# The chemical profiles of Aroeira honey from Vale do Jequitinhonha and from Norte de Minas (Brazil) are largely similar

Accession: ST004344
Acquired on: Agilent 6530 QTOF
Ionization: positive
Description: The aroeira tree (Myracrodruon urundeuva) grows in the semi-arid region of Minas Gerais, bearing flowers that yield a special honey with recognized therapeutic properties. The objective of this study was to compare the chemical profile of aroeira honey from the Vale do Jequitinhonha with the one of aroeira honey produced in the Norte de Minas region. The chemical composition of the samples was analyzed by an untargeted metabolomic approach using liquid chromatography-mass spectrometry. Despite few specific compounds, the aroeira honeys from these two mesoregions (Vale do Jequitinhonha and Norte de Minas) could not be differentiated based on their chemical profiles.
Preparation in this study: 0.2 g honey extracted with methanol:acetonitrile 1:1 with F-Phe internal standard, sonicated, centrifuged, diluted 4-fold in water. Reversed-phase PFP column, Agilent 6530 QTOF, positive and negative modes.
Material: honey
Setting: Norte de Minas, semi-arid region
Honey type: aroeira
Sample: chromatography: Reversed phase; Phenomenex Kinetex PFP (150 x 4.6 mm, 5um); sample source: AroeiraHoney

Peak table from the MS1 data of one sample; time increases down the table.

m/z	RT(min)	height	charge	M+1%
233.041	10.91	3.2e3	-	-
199.071	10.91	2.7e3	-	-
195.095	10.91	1.7e3	-	-
167.103	10.91	1.7e3	-	-
449.787	10.91	1.4e3	-	-
483.173	10.91	1.2e3	-	-
439.182	10.92	3.8e3	1	36
123.094	10.92	3.1e3	-	-
427.095	10.92	2.1e3	-	-
455.178	10.92	2.0e3	-	-
549.208	10.92	1.9e3	-	-
167.104	10.92	1.7e3	-	-
255.022	10.92	1.6e3	-	-
111.085	10.92	1.5e3	-	-
347.200	10.93	3.2e3	-	-
131.045	10.93	2.9e3	-	-
375.131	10.93	1.6e3	-	-
177.050	10.93	1.6e3	-	-
247.053	10.93	1.4e3	-	-
409.086	10.93	1.3e3	-	-
167.030	10.93	1.2e3	-	-
301.197	10.93	1.6e3	-	-
217.045	10.93	1.5e3	-	-
504.298	10.93	1.4e3	-	-
299.134	10.93	1.3e3	-	-
309.127	10.94	2.6e3	-	-
583.227	10.94	2.4e3	-	-
281.069	10.94	2.1e3	-	-
313.065	10.94	1.3e3	-	-
257.094	10.94	1.3e3	-	-
613.338	10.95	5.0e3	-	-
327.141	10.95	4.2e3	1	30
159.039	10.95	2.6e3	-	-
149.051	10.95	2.2e3	-	-
318.162	10.95	2.0e3	2	48
315.152	10.95	2.0e3	-	-
159.078	10.95	1.5e3	-	-
150.122	10.95	1.4e3	-	-
401.173	10.95	1.2e3	-	-
281.064	10.96	2.6e3	-	-
